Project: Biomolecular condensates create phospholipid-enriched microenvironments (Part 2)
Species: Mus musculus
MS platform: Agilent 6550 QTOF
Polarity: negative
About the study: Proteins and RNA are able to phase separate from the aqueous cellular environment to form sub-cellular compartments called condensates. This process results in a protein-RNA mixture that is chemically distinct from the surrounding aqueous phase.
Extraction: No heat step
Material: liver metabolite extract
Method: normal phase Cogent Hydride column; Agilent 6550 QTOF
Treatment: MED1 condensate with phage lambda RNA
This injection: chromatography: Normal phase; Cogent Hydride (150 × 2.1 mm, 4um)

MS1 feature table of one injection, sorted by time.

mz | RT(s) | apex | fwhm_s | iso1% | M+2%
579.016 | 60 | 1.7e4 | 20 | - | -
501.013 | 60 | 1.7e4 | 80 | - | -
655.017 | 60 | 1.7e4 | 76 | - | -
553.012 | 60 | 1.7e4 | 79 | - | -
649.016 | 60 | 1.7e4 | 28 | - | -
493.013 | 60 | 1.7e4 | 80 | - | -
307.002 | 60 | 1.7e4 | 8 | - | -
745.025 | 60 | 1.7e4 | 44 | 73 | 90
411.012 | 60 | 1.7e4 | 17 | - | -
651.021 | 60 | 1.7e4 | 75 | - | -
665.021 | 60 | 1.7e4 | 44 | - | -
593.017 | 60 | 1.6e4 | 75 | - | -
543.016 | 60 | 1.6e4 | 76 | - | -
511.012 | 60 | 1.6e4 | 42 | - | -
313.000 | 60 | 1.6e4 | 12 | - | -
401.008 | 60 | 1.6e4 | 88 | - | -
397.005 | 60 | 1.6e4 | 41 | - | -
707.025 | 60 | 1.6e4 | 72 | - | -
339.012 | 60 | 1.6e4 | 20 | - | -
585.013 | 60 | 1.6e4 | 16 | - | -
609.017 | 60 | 1.6e4 | 76 | - | -
533.014 | 60 | 1.6e4 | 79 | - | -
575.018 | 60 | 1.6e4 | 76 | - | -
733.024 | 60 | 1.6e4 | 72 | - | -
551.015 | 60 | 1.6e4 | 77 | - | -
601.018 | 60 | 1.6e4 | 78 | - | -
527.011 | 60 | 1.6e4 | 38 | - | -
515.014 | 60 | 1.6e4 | 87 | - | -
671.023 | 60 | 1.6e4 | 73 | - | -
583.016 | 60 | 1.6e4 | 43 | - | -
571.016 | 60 | 1.6e4 | 72 | - | -
683.022 | 60 | 1.6e4 | 72 | - | -
703.023 | 60 | 1.5e4 | 44 | - | -
629.017 | 60 | 1.5e4 | 44 | - | -
607.020 | 60 | 1.5e4 | 78 | - | -
659.021 | 60 | 1.5e4 | 44 | - | -
621.019 | 60 | 1.5e4 | 44 | - | -
691.020 | 60 | 1.5e4 | 74 | - | -
577.017 | 60 | 1.5e4 | 45 | - | -
443.012 | 60 | 1.5e4 | 39 | - | -
653.021 | 60 | 1.5e4 | 72 | - | -
765.027 | 60 | 1.5e4 | 44 | - | -
709.025 | 60 | 1.5e4 | 44 | - | -
483.012 | 60 | 1.5e4 | 44 | - | -
325.001 | 60 | 1.5e4 | 6 | - | -
755.024 | 60 | 1.5e4 | 44 | - | -
497.013 | 60 | 1.5e4 | 43 | - | -
603.016 | 60 | 1.5e4 | 44 | - | -
723.023 | 60 | 1.5e4 | 44 | - | -
434.013 | 60 | 1.5e4 | 8 | - | -
539.016 | 60 | 1.5e4 | 43 | - | -
697.023 | 60 | 1.5e4 | 73 | - | -
465.010 | 60 | 1.5e4 | 85 | - | -
751.024 | 60 | 1.5e4 | 72 | - | -
262.995 | 60 | 1.5e4 | 7 | - | -
773.026 | 60 | 1.5e4 | 42 | - | -
743.026 | 60 | 1.5e4 | 45 | - | -
757.026 | 60 | 1.4e4 | 44 | - | -
721.025 | 60 | 1.4e4 | 44 | - | -
647.021 | 60 | 1.4e4 | 18 | - | -
728.031 | 60 | 1.4e4 | 8 | - | -
741.025 | 60 | 1.4e4 | 45 | - | -
196.986 | 60 | 1.4e4 | 18 | - | -
749.023 | 60 | 1.4e4 | 43 | - | -
813.027 | 60 | 1.4e4 | 35 | - | -
521.012 | 60 | 1.4e4 | 44 | - | -
489.012 | 60 | 1.4e4 | 7 | - | -
821.031 | 60 | 1.4e4 | 25 | - | -
857.029 | 60 | 1.4e4 | 5 | - | -
809.030 | 60 | 1.4e4 | 8 | - | -
805.029 | 60 | 1.4e4 | 7 | - | -
811.028 | 60 | 1.3e4 | 26 | - | -
457.010 | 60 | 1.3e4 | 42 | - | -
594.021 | 60 | 1.3e4 | 17 | - | -
498.018 | 60 | 1.3e4 | 23 | - | -
797.028 | 60 | 1.3e4 | 30 | - | -
652.026 | 60 | 1.3e4 | 10 | - | -
833.031 | 60 | 1.3e4 | 6 | - | -
744.029 | 60 | 1.3e4 | 8 | - | -
598.021 | 60 | 1.3e4 | 31 | - | -
666.028 | 60 | 1.3e4 | 11 | - | -
574.019 | 60 | 1.3e4 | 9 | - | -
612.022 | 60 | 1.3e4 | 6 | - | -
803.030 | 60 | 1.3e4 | 21 | - | -
650.026 | 60 | 1.2e4 | 6 | - | -
724.027 | 60 | 1.2e4 | 7 | - | -
877.034 | 60 | 1.2e4 | 4 | - | -
831.029 | 60 | 1.2e4 | 9 | - | -
742.025 | 60 | 1.2e4 | 6 | - | -
259.001 | 61 | 3.2e4 | 6 | - | -
270.986 | 61 | 3.1e4 | 12 | - | -
335.002 | 61 | 3.0e4 | 14 | - | -
176.999 | 61 | 3.0e4 | 14 | - | -
317.009 | 61 | 2.6e4 | 8 | - | -
352.996 | 61 | 2.6e4 | 6 | - | -
399.009 | 61 | 2.4e4 | 93 | - | -
245.987 | 61 | 2.3e4 | 14 | - | -
165.020 | 61 | 2.3e4 | 23 | - | -
513.014 | 61 | 2.1e4 | 89 | - | -
426.995 | 61 | 2.0e4 | 21 | - | -
320.991 | 61 | 1.9e4 | 4 | - | -
597.016 | 61 | 1.7e4 | 78 | - | -
641.017 | 61 | 1.7e4 | 75 | - | -
357.006 | 61 | 1.6e4 | 89 | - | -
433.010 | 61 | 1.6e4 | 86 | - | -
162.939 | 61 | 1.6e4 | 7 | - | -
323.005 | 61 | 1.6e4 | 7 | - | -
471.006 | 61 | 1.5e4 | 6 | - | -
565.014 | 61 | 1.5e4 | 44 | - | -
384.013 | 61 | 1.5e4 | 23 | - | -
289.001 | 61 | 1.5e4 | 6 | - | -
429.009 | 61 | 1.5e4 | 82 | - | -
318.999 | 61 | 1.5e4 | 9 | - | -
771.028 | 61 | 1.4e4 | 37 | - | -
516.017 | 61 | 1.4e4 | 37 | - | -
606.023 | 61 | 1.4e4 | 14 | - | -
807.030 | 61 | 1.3e4 | 8 | - | -
630.024 | 61 | 1.3e4 | 6 | - | -
413.011 | 61 | 1.3e4 | 13 | - | -
676.029 | 61 | 1.3e4 | 15 | - | -
628.023 | 61 | 1.3e4 | 6 | - | -
692.023 | 61 | 1.3e4 | 9 | - | -
716.028 | 61 | 1.2e4 | 6 | - | -
588.022 | 61 | 1.2e4 | 8 | - | -
758.032 | 61 | 1.2e4 | 10 | - | -
488.016 | 61 | 1.2e4 | 6 | - | -
218.988 | 62 | 4.7e4 | 44 | - | -
235.954 | 62 | 3.3e4 | 24 | - | -
157.956 | 62 | 2.9e4 | 9 | - | -
983.000 | 62 | 2.5e4 | 14 | - | -
302.994 | 62 | 2.4e4 | 13 | - | -
297.004 | 62 | 1.6e4 | 25 | - | -
356.172 | 62 | 1.6e4 | 15 | - | -
656.029 | 62 | 1.5e4 | 15 | - | -
729.024 | 62 | 1.4e4 | 42 | - | -
424.012 | 62 | 1.4e4 | 18 | - | -
668.025 | 62 | 1.2e4 | 11 | - | -
155.002 | 63 | 4.5e4 | 11 | - | -
403.066 | 63 | 4.1e4 | 16 | - | -
540.334 | 63 | 3.8e4 | 4 | - | -
661.040 | 63 | 3.5e4 | 18 | - | -
169.017 | 63 | 3.5e4 | 13 | - | -
100.934 | 63 | 3.4e4 | 23 | - | -
216.854 | 63 | 3.2e4 | 5 | - | -
485.135 | 63 | 2.9e4 | 11 | - | -
443.920 | 63 | 2.3e4 | 5 | - | -
309.169 | 63 | 2.3e4 | 15 | - | -
690.011 | 63 | 2.3e4 | 18 | - | -
142.994 | 63 | 2.1e4 | 9 | - | -
241.073 | 63 | 2.0e4 | 6 | - | -
202.998 | 63 | 1.8e4 | 22 | - | -
374.050 | 63 | 1.7e4 | 9 | - | -
255.089 | 63 | 1.7e4 | 4 | - | -
159.940 | 63 | 1.7e4 | 7 | - | -
658.035 | 63 | 1.6e4 | 17 | - | -
567.298 | 63 | 1.6e4 | 9 | - | -
674.031 | 63 | 1.5e4 | 14 | - | -
662.033 | 63 | 1.5e4 | 18 | - | -
418.016 | 63 | 1.3e4 | 11 | - | -
421.009 | 63 | 1.3e4 | 14 | - | -
694.027 | 63 | 1.3e4 | 14 | - | -
130.945 | 64 | 4.8e4 | 7 | - | -
138.985 | 64 | 4.5e4 | 17 | - | -
361.996 | 64 | 4.3e4 | 6 | - | -
117.929 | 64 | 3.9e4 | 8 | - | -
405.018 | 64 | 3.4e4 | 13 | 44 | -
140.986 | 64 | 3.1e4 | 12 | - | -
80.917 | 64 | 2.8e4 | 9 | - | -
132.923 | 64 | 2.5e4 | 23 | - | -
349.096 | 64 | 2.3e4 | 12 | - | -
185.013 | 64 | 2.2e4 | 12 | - | -
78.919 | 64 | 2.0e4 | 9 | - | -
309.103 | 64 | 1.9e4 | 6 | - | -
200.004 | 64 | 1.8e4 | 14 | - | -
195.906 | 64 | 1.8e4 | 4 | - | -
602.275 | 64 | 1.8e4 | 8 | - | -
389.008 | 64 | 1.7e4 | 38 | - | -
360.002 | 64 | 1.6e4 | 25 | - | -
324.010 | 64 | 1.6e4 | 6 | - | -
682.027 | 64 | 1.5e4 | 23 | - | -
463.101 | 64 | 1.5e4 | 8 | - | -
590.248 | 64 | 1.5e4 | 7 | - | -
607.130 | 64 | 1.4e4 | 4 | - | -
416.015 | 64 | 1.4e4 | 39 | - | -
393.192 | 65 | 4.4e4 | 12 | - | -
363.182 | 65 | 3.7e4 | 10 | - | -
501.179 | 65 | 2.8e4 | 6 | - | -
515.195 | 65 | 2.2e4 | 4 | - | -
234.005 | 65 | 2.1e4 | 22 | - | -
696.025 | 65 | 2.0e4 | 19 | - | -
698.020 | 65 | 1.8e4 | 20 | - | -
213.880 | 65 | 1.7e4 | 4 | - | -
340.044 | 65 | 1.7e4 | 17 | - | -
231.997 | 65 | 1.5e4 | 10 | - | -
353.003 | 65 | 1.4e4 | 6 | - | -
334.063 | 65 | 1.4e4 | 9 | - | -
242.996 | 66 | 4.6e4 | 14 | - | -
515.270 | 66 | 3.0e4 | 8 | - | -
234.996 | 66 | 2.1e4 | 46 | - | -
1036.006 | 66 | 1.9e4 | 25 | - | -
